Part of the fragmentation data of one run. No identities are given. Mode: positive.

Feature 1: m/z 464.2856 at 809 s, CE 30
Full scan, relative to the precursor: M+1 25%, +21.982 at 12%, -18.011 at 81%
59.060  89; 74.097  100; 88.112  86; 113.963  60; 115.075  64; 118.879  72

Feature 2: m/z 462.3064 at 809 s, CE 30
88.112  100; 97.065  40; 115.075  35; 155.106  31; 298.360  31

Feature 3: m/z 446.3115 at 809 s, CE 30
71.966  26; 88.112  100; 102.127  55; 339.275  29; 442.347  27

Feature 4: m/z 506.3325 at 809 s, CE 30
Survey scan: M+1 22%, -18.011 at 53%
59.060  38; 88.112  100; 123.080  55; 188.172  33; 213.805  33; 229.954  39; 469.097  39

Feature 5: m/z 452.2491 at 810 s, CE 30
58.730  67; 89.059  94; 133.085  100; 137.236  71

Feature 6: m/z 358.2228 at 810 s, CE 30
59.061  62; 75.930  46; 88.112  100; 100.087  44; 198.977  42; 209.765  41; 221.769  41; 268.185  47

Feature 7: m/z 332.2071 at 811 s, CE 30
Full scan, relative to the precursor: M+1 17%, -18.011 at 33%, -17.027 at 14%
53.864  83; 54.737  83; 83.628  84; 87.868  98; 94.818  93; 95.275  100; 97.065  85; 154.815  93

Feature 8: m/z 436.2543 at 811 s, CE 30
71.085  20; 149.023  100; 165.969  8; 167.034  16

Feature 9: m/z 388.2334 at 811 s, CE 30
88.112  100; 137.630  15; 179.966  15; 192.714  15; 193.863  13; 201.666  15; 302.504  17; 352.566  15

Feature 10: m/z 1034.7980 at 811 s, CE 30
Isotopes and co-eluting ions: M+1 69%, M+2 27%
123.118  12; 134.977  8; 149.065  8; 166.160  10; 184.170  56; 202.108  10; 285.180  8; 311.293  10; 332.255  8; 367.265  7; 368.352  81; 385.269  16; 433.692  9; 617.916  8; 651.531  27; 733.612  29; 882.862  9; 883.303  8; 934.701  10; 1034.803  100

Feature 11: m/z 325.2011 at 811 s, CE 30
56.745  77; 62.354  74; 68.542  68; 69.133  76; 76.846  75; 110.517  100; 123.080  87; 132.843  76; 184.336  100

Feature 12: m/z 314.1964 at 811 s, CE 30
60.921  99; 88.112  96; 101.987  100; 230.891  85; 272.327  95

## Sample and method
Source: Caenorhabditis elegans
Acquired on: Thermo Orbitrap ID-X Tribrid
Method: positive mode lipidomics, C18
Medium: NGM plates with OP50, 51 mM NaCl
Time: day 1 adult
Genotype: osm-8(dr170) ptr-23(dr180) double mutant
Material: whole worms (day 1 adults)
Sample: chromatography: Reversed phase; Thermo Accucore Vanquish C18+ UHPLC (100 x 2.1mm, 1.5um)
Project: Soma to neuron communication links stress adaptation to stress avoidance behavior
